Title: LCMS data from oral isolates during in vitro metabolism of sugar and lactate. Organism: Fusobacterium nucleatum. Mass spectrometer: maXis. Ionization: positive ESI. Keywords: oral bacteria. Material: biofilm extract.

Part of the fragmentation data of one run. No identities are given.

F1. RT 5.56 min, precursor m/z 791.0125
171.0611 (100)  644.0130 (25)  396.4543 (12)  685.9714 (12)  645.0627 (12)  625.8986 (11)  684.3618 (10)  596.0121 (10)  377.9945 (9)  173.1956 (9)  172.0665 (9)  688.7786 (9)  645.0082 (9)  750.0018 (8)  365.8818 (8)  765.9666 (8)  455.3184 (8)  169.0821 (8)  617.8043 (8)  184.0788 (7)  443.8912 (7)  543.0743 (7)

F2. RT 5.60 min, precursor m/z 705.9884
644.0081 (100)  645.0115 (25)  420.4435 (16)  303.2379 (13)  348.0045 (11)  184.0842 (11)  663.9719 (11)  352.9187 (11)  469.9576 (11)  265.9087 (10)  602.0258 (10)  523.0644 (10)  584.0237 (10)  526.9769 (9)  620.7709 (9)  645.2294 (9)  134.9989 (9)  528.0190 (9)  646.1902 (9)  683.9713 (8)  473.9352 (7)  645.3760 (7)

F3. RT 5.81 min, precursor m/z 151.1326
135.1043 (100)  151.1305 (33)  134.0956 (25)  120.0784 (21)  136.1045 (12)  132.0038 (8)  122.0918 (5)  91.0547 (5)  105.0688 (5)  137.1095 (5)  107.0704 (4)  116.9292 (4)  112.9501 (4)  113.9972 (4)  106.0667 (4)  149.1055 (4)  123.0392 (3)  137.1626 (3)  134.9434 (3)  138.1129 (3)

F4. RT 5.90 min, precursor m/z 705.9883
644.0079 (100)  645.0041 (20)  563.5308 (16)  293.9872 (16)  622.0079 (13)  423.8825 (12)  495.9209 (12)  597.2568 (11)  147.0325 (11)  703.8082 (10)  600.6077 (10)  579.2003 (9)  405.0277 (9)  475.9130 (9)  563.5530 (9)  435.9936 (9)  703.0059 (9)  596.5615 (8)  475.7610 (8)  574.8834 (8)  343.2208 (7)  602.0175 (7)

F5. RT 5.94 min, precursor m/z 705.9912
644.0071 (100)  645.0107 (30)  393.9698 (18)  679.9490 (15)  619.0468 (14)  638.8959 (14)  623.0472 (13)  422.8997 (13)  380.0598 (12)  646.9142 (12)  374.8324 (12)  613.9620 (12)  705.9926 (12)  350.0496 (12)  467.9666 (12)  490.9961 (12)  253.0196 (11)  375.9275 (11)  576.9610 (11)  308.2909 (11)  539.9901 (11)  614.8697 (11)

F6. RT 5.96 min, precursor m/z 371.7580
338.9975 (100)  349.0009 (44)  297.9886 (43)  338.0071 (43)  328.0110 (40)  270.9659 (39)  340.9937 (39)  345.1259 (38)  338.6604 (37)  245.9844 (36)  251.9286 (36)  317.0956 (36)  350.9996 (36)  296.9462 (35)  347.0029 (34)  348.0027 (34)  243.9380 (33)  354.0450 (33)  151.9476 (32)  245.9376 (31)  264.8972 (31)

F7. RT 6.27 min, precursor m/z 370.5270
358.0132 (100)  360.0089 (74)  349.0001 (48)  247.9311 (46)  313.9337 (40)  329.9530 (34)  243.8976 (33)  171.9590 (32)  348.0062 (32)  260.0480 (32)  229.9187 (31)  339.0023 (30)  328.9990 (30)  357.3329 (29)  309.9949 (28)  100.9756 (28)  311.9391 (28)  335.9707 (28)  106.0658 (28)  318.3656 (27)  348.1028 (27)  362.9717 (27)

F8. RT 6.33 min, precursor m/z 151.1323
135.1037 (100)  134.0958 (39)  151.1308 (26)  136.1068 (17)  120.0809 (13)  96.0300 (5)  105.0711 (5)  134.9282 (4)  122.0980 (4)  118.0618 (4)  121.0889 (4)  132.0050 (4)  96.0826 (3)

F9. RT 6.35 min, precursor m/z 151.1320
135.1037 (100)  151.1302 (45)  134.0958 (39)  136.1060 (21)  120.0811 (8)  132.0782 (5)  110.9773 (4)  132.0010 (4)  148.1132 (4)  107.0763 (4)  105.0585 (4)  149.1201 (3)  100.9616 (3)

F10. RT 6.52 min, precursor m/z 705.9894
644.0079 (100)  645.0150 (15)  563.5473 (15)  602.0056 (13)  640.8439 (11)  365.1399 (10)  616.0001 (9)  308.2929 (8)  309.2979 (8)  705.9843 (8)  526.8856 (8)  424.9607 (8)  622.0211 (8)  415.8814 (8)  524.2394 (7)  647.4506 (7)  352.3917 (7)  510.5775 (7)  526.7120 (7)  644.0774 (6)  648.2763 (6)  536.7621 (6)

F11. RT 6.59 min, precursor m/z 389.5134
149.0180 (100)  312.9592 (77)  346.9880 (77)  321.0985 (76)  202.0002 (72)  343.4051 (72)  360.0096 (72)  331.0057 (69)  149.8987 (66)  251.9288 (66)  211.1123 (65)  369.2623 (65)  160.9807 (64)  369.0099 (64)  310.9872 (63)  333.9653 (63)  373.8542 (63)  148.9038 (62)  107.9660 (60)  150.0182 (59)  165.9653 (59)  135.0451 (58)

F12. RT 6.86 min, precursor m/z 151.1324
135.1044 (100)  134.0949 (32)  151.1315 (20)  120.0798 (11)  136.1059 (11)  137.1090 (6)  105.0577 (5)  135.1610 (3)  108.0839 (3)
